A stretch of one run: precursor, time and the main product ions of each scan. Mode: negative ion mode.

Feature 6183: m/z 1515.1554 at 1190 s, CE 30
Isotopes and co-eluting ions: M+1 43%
279.2330 / 1.000; 280.2365 / 0.241; 91.8057 / 0.110
727.5382 / 0.104; 1466.2797 / 0.082; 91.8110 / 0.078
593.5407 / 0.063; 1466.6191 / 0.062; 1283.1145 / 0.059
465.5484 / 0.053; 79.3335 / 0.045; 196.3736 / 0.045
69.7572 / 0.041

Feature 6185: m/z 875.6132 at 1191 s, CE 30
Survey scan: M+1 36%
61.9880 / 1.000; 405.7392 / 0.059; 339.2003 / 0.055

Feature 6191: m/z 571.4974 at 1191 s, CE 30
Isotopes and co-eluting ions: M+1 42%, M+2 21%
91.8077 / 1.000; 475.1984 / 0.474; 445.1056 / 0.432
106.7072 / 0.423; 85.8618 / 0.418; 56.3413 / 0.326
52.2378 / 0.302

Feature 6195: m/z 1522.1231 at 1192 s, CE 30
279.2339 / 1.000; 331.2636 / 0.796; 283.2639 / 0.551
91.8057 / 0.218; 1372.4430 / 0.173; 91.8107 / 0.158
442.6582 / 0.139; 140.0116 / 0.133; 187.2301 / 0.126
51.8079 / 0.125; 163.9474 / 0.125; 128.8443 / 0.124
300.7792 / 0.122; 79.3416 / 0.122; 55.8923 / 0.103
50.5420 / 0.090

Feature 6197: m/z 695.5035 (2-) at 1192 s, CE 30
115.9207 / 1.000; 158.9754 / 0.593; 482.9021 / 0.073
100.9334 / 0.070

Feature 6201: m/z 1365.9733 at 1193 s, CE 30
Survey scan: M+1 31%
1348.9684 / 1.000; 422.8285 / 0.989; 703.7175 / 0.893
341.2144 / 0.881; 765.7426 / 0.846; 149.0505 / 0.844
109.1247 / 0.834; 556.6531 / 0.777; 345.1362 / 0.683

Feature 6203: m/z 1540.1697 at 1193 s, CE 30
279.2327 / 1.000; 280.2371 / 0.233; 91.8099 / 0.121
91.8044 / 0.106; 893.8344 / 0.075; 1344.1577 / 0.061
242.2683 / 0.058; 67.3515 / 0.058; 135.9975 / 0.057
139.4785 / 0.053; 67.2621 / 0.046; 108.0238 / 0.045
55.5220 / 0.042; 60.7849 / 0.042

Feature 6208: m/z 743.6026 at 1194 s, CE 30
279.2327 / 1.000; 280.2366 / 0.663; 283.2643 / 0.317
284.2682 / 0.243; 168.0432 / 0.119; 78.9590 / 0.093
140.0120 / 0.045

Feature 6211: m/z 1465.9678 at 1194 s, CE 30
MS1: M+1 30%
1066.1394 / 1.000; 1005.9888 / 0.952; 422.8344 / 0.872
137.8265 / 0.864; 58.8994 / 0.738; 57.0711 / 0.681

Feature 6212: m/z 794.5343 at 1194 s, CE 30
331.2643 / 1.000; 283.2642 / 0.645; 279.2326 / 0.119
140.0118 / 0.082; 78.9590 / 0.060; 196.0379 / 0.051
480.3108 / 0.048

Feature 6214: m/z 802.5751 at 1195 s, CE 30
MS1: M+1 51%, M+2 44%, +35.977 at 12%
743.6062 / 1.000; 78.9589 / 0.744; 168.0431 / 0.709
355.2646 / 0.502; 802.5784 / 0.195; 464.3124 / 0.164
279.2332 / 0.103; 311.2747 / 0.052

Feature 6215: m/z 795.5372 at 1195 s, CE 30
331.2642 / 1.000; 332.2677 / 0.650; 283.2643 / 0.612
284.2677 / 0.328; 140.0117 / 0.123; 279.2332 / 0.102
78.9589 / 0.082; 280.2357 / 0.077; 196.0377 / 0.076
481.3135 / 0.045

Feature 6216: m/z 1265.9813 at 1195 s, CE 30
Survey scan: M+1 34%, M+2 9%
87.0086 / 1.000; 974.6483 / 0.620; 290.0876 / 0.527
936.0239 / 0.503; 501.0866 / 0.490; 143.8915 / 0.475
261.8379 / 0.453; 89.0243 / 0.416; 266.1304 / 0.413
69.0419 / 0.383

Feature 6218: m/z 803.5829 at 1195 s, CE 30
743.6075 / 1.000; 168.0430 / 0.741; 78.9590 / 0.639

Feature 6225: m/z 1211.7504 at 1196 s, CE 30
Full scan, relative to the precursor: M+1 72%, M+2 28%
152.9958 / 1.000; 279.2326 / 0.528; 78.9590 / 0.304
305.2486 / 0.156; 433.2356 / 0.125

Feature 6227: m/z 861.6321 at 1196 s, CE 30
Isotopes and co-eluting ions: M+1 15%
308.2680 / 1.000; 325.1839 / 0.548; 307.2628 / 0.540
309.2721 / 0.395; 284.2681 / 0.357; 283.2641 / 0.321
801.6085 / 0.288; 279.2328 / 0.270; 280.2358 / 0.155
331.2627 / 0.141; 800.6171 / 0.115; 475.2205 / 0.108
721.8586 / 0.089; 285.2720 / 0.088; 425.3245 / 0.087
78.9589 / 0.083; 282.6918 / 0.077; 200.7736 / 0.072

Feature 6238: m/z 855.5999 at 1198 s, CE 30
168.0430 / 1.000; 795.6391 / 0.983; 78.9589 / 0.790
303.2334 / 0.124; 283.2644 / 0.078; 304.2363 / 0.060

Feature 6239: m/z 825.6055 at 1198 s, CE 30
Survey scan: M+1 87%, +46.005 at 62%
219.0651 / 1.000; 825.5948 / 0.949; 793.5699 / 0.562
167.0350 / 0.538; 287.1283 / 0.324; 283.2625 / 0.268
281.2487 / 0.266; 229.0881 / 0.186; 303.2328 / 0.180
122.0560 / 0.171; 345.6883 / 0.170; 182.0594 / 0.167
204.0424 / 0.165; 799.7529 / 0.162; 399.9002 / 0.161
747.0289 / 0.161; 534.7604 / 0.155; 100.9384 / 0.153

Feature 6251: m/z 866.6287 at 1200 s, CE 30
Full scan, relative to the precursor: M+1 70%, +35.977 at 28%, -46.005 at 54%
331.2648 / 1.000; 339.3267 / 0.653; 152.9955 / 0.302
806.6019 / 0.246; 78.9589 / 0.110; 475.3219 / 0.102
697.2332 / 0.073; 303.2321 / 0.067; 492.3434 / 0.066
445.4727 / 0.064; 571.1666 / 0.063; 429.1843 / 0.061
168.0438 / 0.053

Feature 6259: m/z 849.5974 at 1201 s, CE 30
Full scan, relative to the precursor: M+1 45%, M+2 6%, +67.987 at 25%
61.9880 / 1.000; 308.2692 / 0.085; 283.2651 / 0.076
279.2327 / 0.072; 799.6008 / 0.070; 307.2648 / 0.062
467.0766 / 0.058; 87.9653 / 0.054; 428.0085 / 0.053
115.9413 / 0.048; 190.9963 / 0.044

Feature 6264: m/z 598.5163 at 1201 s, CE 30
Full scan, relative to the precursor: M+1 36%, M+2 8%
61.9880 / 1.000

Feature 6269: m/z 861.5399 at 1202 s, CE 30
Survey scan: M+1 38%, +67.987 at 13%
329.2486 / 1.000; 307.2650 / 0.701; 308.2684 / 0.601
861.5300 / 0.592; 284.2676 / 0.335; 325.1835 / 0.333
283.2650 / 0.313; 61.9880 / 0.274; 280.2358 / 0.237
330.2526 / 0.212; 485.5555 / 0.186; 346.0975 / 0.167
309.2713 / 0.165; 279.2339 / 0.156; 78.9589 / 0.155
104.0384 / 0.149; 454.1097 / 0.148; 98.1105 / 0.146

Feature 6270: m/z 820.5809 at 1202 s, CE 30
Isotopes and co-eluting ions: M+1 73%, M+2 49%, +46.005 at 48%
303.2334 / 1.000; 337.3113 / 0.624; 269.2479 / 0.373
61.9879 / 0.285; 283.2641 / 0.265; 78.9589 / 0.257
168.0432 / 0.226; 357.2790 / 0.116; 305.2481 / 0.091
140.0115 / 0.080; 279.2329 / 0.080; 820.5889 / 0.074
203.8969 / 0.066; 783.6834 / 0.061; 672.9167 / 0.060
318.1042 / 0.058; 172.0372 / 0.057; 130.8492 / 0.053

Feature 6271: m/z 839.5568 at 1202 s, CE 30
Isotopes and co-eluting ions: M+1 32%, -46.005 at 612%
329.2495 / 1.000; 285.2562 / 0.441; 464.3141 / 0.236
776.5524 / 0.215; 309.2799 / 0.210; 61.9880 / 0.205
405.0663 / 0.131; 115.8596 / 0.128; 371.9001 / 0.126
403.2560 / 0.124; 101.0576 / 0.116; 59.0061 / 0.105

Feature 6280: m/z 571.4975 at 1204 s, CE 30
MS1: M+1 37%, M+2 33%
353.2803 / 1.000; 290.2021 / 0.916; 113.0717 / 0.798
107.9917 / 0.704

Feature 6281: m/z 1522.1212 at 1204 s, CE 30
281.2487 / 1.000; 329.2477 / 0.719; 283.2627 / 0.230
1149.3009 / 0.211; 1371.1339 / 0.206; 176.6877 / 0.186
282.3057 / 0.186; 58.5044 / 0.177; 527.2892 / 0.177
153.1544 / 0.176; 232.9684 / 0.164; 111.6292 / 0.161
62.7043 / 0.161; 163.8046 / 0.159; 106.4036 / 0.157
56.6033 / 0.151; 55.8750 / 0.128

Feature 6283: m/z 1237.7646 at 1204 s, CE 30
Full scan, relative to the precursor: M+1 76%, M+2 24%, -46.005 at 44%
152.9959 / 1.000; 78.9589 / 0.233; 279.2329 / 0.229
138.9418 / 0.117; 782.4543 / 0.108; 1042.1571 / 0.107
476.6678 / 0.106; 78.0481 / 0.098; 115.0980 / 0.085

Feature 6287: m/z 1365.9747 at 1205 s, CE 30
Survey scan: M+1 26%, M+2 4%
403.1527 / 1.000; 923.8130 / 0.933; 620.4927 / 0.854
188.1348 / 0.801; 238.1492 / 0.784; 99.9194 / 0.732

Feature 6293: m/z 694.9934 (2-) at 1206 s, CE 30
115.9207 / 1.000; 158.9761 / 0.595; 570.9565 / 0.452
482.9010 / 0.405; 704.2044 / 0.149; 707.9343 / 0.139
91.8103 / 0.135; 99.4059 / 0.129; 497.5620 / 0.125
314.3768 / 0.121; 358.7171 / 0.114; 131.8772 / 0.105
149.5513 / 0.098; 86.3406 / 0.097; 50.8654 / 0.096
53.5751 / 0.092; 61.1669 / 0.089

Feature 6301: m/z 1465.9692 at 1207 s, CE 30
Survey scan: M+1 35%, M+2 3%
778.0233 / 1.000; 62.0270 / 0.792; 131.8381 / 0.786
97.9125 / 0.668

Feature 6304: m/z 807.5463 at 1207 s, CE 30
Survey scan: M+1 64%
281.2486 / 1.000; 283.2639 / 0.510; 255.2327 / 0.506
744.5591 / 0.208; 256.2354 / 0.196; 747.5742 / 0.161
297.2808 / 0.105; 284.2679 / 0.102; 61.9879 / 0.098
168.0429 / 0.097; 78.9590 / 0.056; 281.2194 / 0.048
757.6255 / 0.046; 196.0388 / 0.042

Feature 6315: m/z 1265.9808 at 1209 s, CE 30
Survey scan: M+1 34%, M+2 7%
61.9881 / 1.000; 1207.2883 / 0.943; 1094.0385 / 0.884
885.3015 / 0.857; 445.2451 / 0.791; 667.0611 / 0.733

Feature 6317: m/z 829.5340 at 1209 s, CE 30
769.6240 / 1.000; 168.0431 / 0.896; 78.9590 / 0.680
281.2484 / 0.427; 283.2630 / 0.160; 61.9881 / 0.154
282.2521 / 0.044

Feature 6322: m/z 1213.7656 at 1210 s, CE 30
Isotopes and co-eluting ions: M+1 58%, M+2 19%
152.9958 / 1.000; 279.2328 / 0.510; 78.9590 / 0.242
307.2637 / 0.120

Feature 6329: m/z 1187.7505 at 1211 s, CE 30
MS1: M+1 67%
152.9958 / 1.000; 279.2329 / 0.522; 78.9590 / 0.254
281.2487 / 0.177; 433.2357 / 0.095; 415.2244 / 0.042

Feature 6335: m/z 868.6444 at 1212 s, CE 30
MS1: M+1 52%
331.2643 / 1.000; 808.6161 / 0.236; 494.3546 / 0.091
385.2953 / 0.061; 589.9440 / 0.055; 527.9537 / 0.053
191.1108 / 0.052; 260.2473 / 0.051; 353.8659 / 0.049
81.1131 / 0.047; 78.9589 / 0.045; 62.0896 / 0.040

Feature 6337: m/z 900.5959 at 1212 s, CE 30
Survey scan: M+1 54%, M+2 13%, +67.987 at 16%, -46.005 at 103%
112.9856 / 1.000; 730.5171 / 0.078; 131.0950 / 0.072
268.0387 / 0.067

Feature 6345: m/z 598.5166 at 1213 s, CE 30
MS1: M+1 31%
61.9880 / 1.000

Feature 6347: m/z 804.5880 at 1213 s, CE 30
744.6130 / 1.000; 168.0430 / 0.749; 78.9589 / 0.694
281.2493 / 0.313; 743.6105 / 0.202; 255.2331 / 0.138
359.2950 / 0.131; 745.6194 / 0.112; 355.2650 / 0.082
169.0465 / 0.050; 804.5913 / 0.044

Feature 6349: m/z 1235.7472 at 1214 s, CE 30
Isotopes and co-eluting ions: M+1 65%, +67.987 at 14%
152.9958 / 1.000; 279.2329 / 0.717; 841.7479 / 0.195
78.9587 / 0.186; 366.8353 / 0.182; 107.8565 / 0.160

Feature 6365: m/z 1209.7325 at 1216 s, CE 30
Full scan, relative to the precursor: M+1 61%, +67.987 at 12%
152.9956 / 1.000; 279.2323 / 0.772; 281.2484 / 0.415
679.0457 / 0.097; 78.9587 / 0.082; 549.4837 / 0.080
216.9571 / 0.060; 62.9296 / 0.054; 52.9037 / 0.050

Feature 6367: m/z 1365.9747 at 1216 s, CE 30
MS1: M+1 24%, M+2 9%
664.8452 / 1.000; 734.1042 / 0.999; 482.1602 / 0.988
231.9336 / 0.888; 179.8631 / 0.850; 75.9245 / 0.805
74.0547 / 0.758

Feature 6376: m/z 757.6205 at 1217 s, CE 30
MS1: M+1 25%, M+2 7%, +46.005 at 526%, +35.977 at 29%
757.6221 / 1.000; 78.9590 / 0.961; 168.0430 / 0.481
665.1948 / 0.241; 244.1817 / 0.216

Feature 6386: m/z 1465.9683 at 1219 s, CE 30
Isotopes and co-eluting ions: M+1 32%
1366.7202 / 1.000; 1379.1288 / 0.999; 880.0360 / 0.896
524.7984 / 0.795; 142.1517 / 0.766; 184.9407 / 0.691

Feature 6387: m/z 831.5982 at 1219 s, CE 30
281.2486 / 1.000; 283.2654 / 0.433; 168.0430 / 0.227
279.2332 / 0.188; 78.9589 / 0.175; 772.5793 / 0.172
280.2374 / 0.128; 771.6293 / 0.097; 281.2194 / 0.051

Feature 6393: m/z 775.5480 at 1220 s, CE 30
327.2333 / 1.000; 328.2366 / 0.748; 329.2489 / 0.631
775.5418 / 0.607; 140.0118 / 0.560; 464.3133 / 0.464
283.2436 / 0.271; 284.2459 / 0.260; 446.3010 / 0.221
465.3136 / 0.208; 196.0389 / 0.200; 78.9589 / 0.193
718.0911 / 0.142; 189.1899 / 0.135; 610.5283 / 0.122
252.7564 / 0.115; 83.0098 / 0.106; 99.8919 / 0.103

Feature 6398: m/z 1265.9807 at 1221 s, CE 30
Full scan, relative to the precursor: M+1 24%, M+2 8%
609.6440 / 1.000; 281.0393 / 0.971; 251.2519 / 0.933
59.9632 / 0.846

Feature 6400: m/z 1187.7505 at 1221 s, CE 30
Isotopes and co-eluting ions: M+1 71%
152.9957 / 1.000; 279.2330 / 0.499; 78.9590 / 0.331
281.2484 / 0.226; 433.2369 / 0.117; 697.4818 / 0.058
96.9697 / 0.045; 415.2265 / 0.045

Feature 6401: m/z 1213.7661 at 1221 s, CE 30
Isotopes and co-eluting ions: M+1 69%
152.9957 / 1.000; 279.2327 / 0.434; 78.9590 / 0.262
307.2647 / 0.153; 433.2367 / 0.099; 723.4977 / 0.055
96.9695 / 0.044

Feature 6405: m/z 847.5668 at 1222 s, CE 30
331.2652 / 1.000; 332.2675 / 0.912; 281.2468 / 0.642
295.2643 / 0.636; 787.6167 / 0.502; 78.9590 / 0.464
779.5750 / 0.408; 282.2519 / 0.365; 168.0435 / 0.318
297.2791 / 0.308; 296.2673 / 0.258; 298.2828 / 0.140
283.2652 / 0.128; 284.2647 / 0.075; 73.9836 / 0.073
236.2086 / 0.065; 141.1768 / 0.060; 64.9442 / 0.059

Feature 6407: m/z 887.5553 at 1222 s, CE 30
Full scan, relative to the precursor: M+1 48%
112.9856 / 1.000; 61.9880 / 0.962; 327.2334 / 0.709
283.2426 / 0.255; 607.1249 / 0.225; 260.1639 / 0.189
80.9160 / 0.181

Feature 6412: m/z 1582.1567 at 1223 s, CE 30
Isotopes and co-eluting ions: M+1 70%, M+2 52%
331.2651 / 1.000; 327.2330 / 0.407; 91.8083 / 0.194
802.5696 / 0.168; 283.2428 / 0.162; 778.5767 / 0.153
196.0382 / 0.141; 492.3429 / 0.116; 140.0115 / 0.097
587.3472 / 0.074; 253.5045 / 0.074; 276.7115 / 0.074
133.0571 / 0.068; 77.6953 / 0.058; 65.4859 / 0.056
55.8212 / 0.052

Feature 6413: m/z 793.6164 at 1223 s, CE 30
255.2330 / 1.000; 256.2367 / 0.382; 283.2650 / 0.339
733.5970 / 0.271; 284.2680 / 0.206; 329.2471 / 0.193
330.2526 / 0.193; 495.3636 / 0.056; 78.9590 / 0.049

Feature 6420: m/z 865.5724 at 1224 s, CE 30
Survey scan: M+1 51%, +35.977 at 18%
327.2318 / 1.000; 492.3451 / 0.398; 802.5632 / 0.345
61.9880 / 0.291; 283.2420 / 0.273; 388.8765 / 0.230
634.7102 / 0.203; 301.2459 / 0.201; 329.9166 / 0.199
607.6216 / 0.195; 344.9224 / 0.192; 262.2165 / 0.191
310.3618 / 0.189; 474.1309 / 0.187; 58.9213 / 0.173

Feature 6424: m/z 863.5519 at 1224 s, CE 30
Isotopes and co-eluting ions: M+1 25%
331.2648 / 1.000; 61.9880 / 0.395; 332.2675 / 0.154
786.0414 / 0.130; 78.9587 / 0.124; 127.0359 / 0.103
245.8889 / 0.100; 407.1936 / 0.099; 231.7736 / 0.091

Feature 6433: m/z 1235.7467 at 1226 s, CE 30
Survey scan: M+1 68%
279.2329 / 1.000; 152.9957 / 0.805; 307.2634 / 0.222
1043.9703 / 0.196; 727.2104 / 0.186; 291.7242 / 0.173
323.6637 / 0.173; 70.0425 / 0.172; 106.0652 / 0.155

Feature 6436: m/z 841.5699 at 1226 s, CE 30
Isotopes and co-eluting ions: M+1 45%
331.2644 / 1.000; 778.5712 / 0.361; 61.9878 / 0.082
220.8345 / 0.068; 375.0333 / 0.063; 385.8116 / 0.061
96.1121 / 0.052; 57.0617 / 0.049; 62.9465 / 0.046

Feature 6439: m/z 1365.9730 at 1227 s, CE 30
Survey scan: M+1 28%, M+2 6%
217.9834 / 1.000; 334.8599 / 0.990; 439.6806 / 0.962
82.0554 / 0.949; 168.8327 / 0.946; 367.3016 / 0.922
303.8647 / 0.876; 283.1741 / 0.788

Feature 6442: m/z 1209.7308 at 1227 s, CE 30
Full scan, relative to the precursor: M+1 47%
152.9956 / 1.000; 279.2315 / 0.307; 966.5336 / 0.245
891.7903 / 0.171

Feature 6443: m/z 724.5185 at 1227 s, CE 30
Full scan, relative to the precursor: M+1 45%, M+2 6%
115.9207 / 1.000; 158.9752 / 0.411

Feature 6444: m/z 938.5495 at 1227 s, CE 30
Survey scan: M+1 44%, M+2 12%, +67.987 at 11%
802.5727 / 1.000; 327.2328 / 0.631; 616.9774 / 0.556
219.1644 / 0.472; 143.1455 / 0.470; 289.9789 / 0.468

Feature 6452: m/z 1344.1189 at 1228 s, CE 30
331.2643 / 1.000; 332.2667 / 0.272; 779.5784 / 0.147
778.5774 / 0.095; 902.8070 / 0.082; 1314.0900 / 0.078
461.9758 / 0.066; 176.8918 / 0.061; 302.8922 / 0.061
78.9589 / 0.060; 147.0117 / 0.057

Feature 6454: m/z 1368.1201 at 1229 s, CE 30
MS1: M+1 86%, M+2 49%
327.2329 / 1.000; 802.5644 / 0.758; 283.2428 / 0.418
492.3454 / 0.305; 474.3351 / 0.228; 252.0979 / 0.221
282.0382 / 0.182; 248.0046 / 0.181; 257.2640 / 0.180
98.9290 / 0.174; 97.0916 / 0.167; 131.1390 / 0.161

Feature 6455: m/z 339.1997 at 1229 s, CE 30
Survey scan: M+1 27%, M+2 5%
339.1995 / 1.000; 91.8085 / 0.085; 183.0120 / 0.067
125.2420 / 0.016; 156.4848 / 0.014; 68.6455 / 0.014
73.3783 / 0.013; 88.8644 / 0.013; 76.3020 / 0.013
78.2091 / 0.013; 82.2365 / 0.013; 82.2618 / 0.012
64.7446 / 0.012; 53.8806 / 0.011

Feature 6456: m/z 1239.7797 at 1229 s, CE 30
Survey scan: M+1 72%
152.9960 / 1.000; 502.0151 / 0.211; 279.2346 / 0.191
307.2670 / 0.172; 523.9620 / 0.169; 78.9591 / 0.142
295.0730 / 0.131; 52.9525 / 0.115

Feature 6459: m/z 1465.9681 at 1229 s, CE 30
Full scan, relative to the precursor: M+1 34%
301.7485 / 1.000; 753.5092 / 0.961; 360.7784 / 0.918
622.9750 / 0.872; 122.8928 / 0.863; 81.9395 / 0.752

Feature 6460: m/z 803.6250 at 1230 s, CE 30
327.2330 / 1.000; 328.2363 / 0.841; 78.9590 / 0.539
283.2427 / 0.500; 493.3494 / 0.426; 492.3453 / 0.360
743.6074 / 0.357; 284.2463 / 0.339; 140.0117 / 0.290
196.0376 / 0.264; 168.0430 / 0.200; 475.3385 / 0.155
59.0133 / 0.138; 295.3003 / 0.130; 229.1963 / 0.094
474.3344 / 0.093; 296.3027 / 0.080

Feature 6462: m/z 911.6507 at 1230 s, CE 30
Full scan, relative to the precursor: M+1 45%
112.9857 / 1.000; 168.0430 / 0.211; 377.4512 / 0.153
85.9584 / 0.151; 73.9002 / 0.141; 71.9064 / 0.129

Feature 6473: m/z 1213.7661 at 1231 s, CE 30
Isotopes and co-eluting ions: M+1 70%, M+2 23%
152.9957 / 1.000; 279.2327 / 0.471; 78.9589 / 0.354
307.2644 / 0.215; 433.2352 / 0.113; 415.2243 / 0.056
723.4902 / 0.053; 281.2481 / 0.049

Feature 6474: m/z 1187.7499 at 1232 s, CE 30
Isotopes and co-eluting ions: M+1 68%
152.9958 / 1.000; 279.2328 / 0.479; 78.9590 / 0.300
281.2487 / 0.171; 433.2358 / 0.091; 697.4771 / 0.082

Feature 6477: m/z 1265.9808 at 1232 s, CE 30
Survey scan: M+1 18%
1110.7020 / 1.000; 123.0929 / 0.965; 1055.1722 / 0.917
1079.8312 / 0.901; 520.4678 / 0.882; 321.0508 / 0.832
179.0029 / 0.808; 317.0147 / 0.798; 157.0340 / 0.777
289.9130 / 0.755; 343.1687 / 0.729; 160.0683 / 0.688
68.9609 / 0.654

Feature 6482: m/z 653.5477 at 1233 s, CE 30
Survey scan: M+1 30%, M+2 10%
61.9880 / 1.000

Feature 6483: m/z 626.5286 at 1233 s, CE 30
61.9880 / 1.000

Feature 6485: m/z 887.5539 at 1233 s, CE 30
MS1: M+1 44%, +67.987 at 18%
61.9880 / 1.000; 764.9692 / 0.310; 779.4897 / 0.294
327.2330 / 0.286; 841.1561 / 0.279; 621.7817 / 0.272

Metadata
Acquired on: Thermo Q Exactive Orbitrap
Preparation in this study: Heart tissue (15 mg) extracted with 90% isopropanol, dried, reconstituted in acetonitrile/isopropanol/water with Splash Lipidomix standards. C18 reversed-phase UHPLC, Q Exactive Orbitrap, data-dependent MS/MS, positive and negative mode in separate runs.
Method: negative mode
Run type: pooled QC
Sample: material: Heart; genotype: WT; chromatography: Reversed phase; Imtakt Cadenza CD-C18 (150 x 2.1mm, 3um)
Study: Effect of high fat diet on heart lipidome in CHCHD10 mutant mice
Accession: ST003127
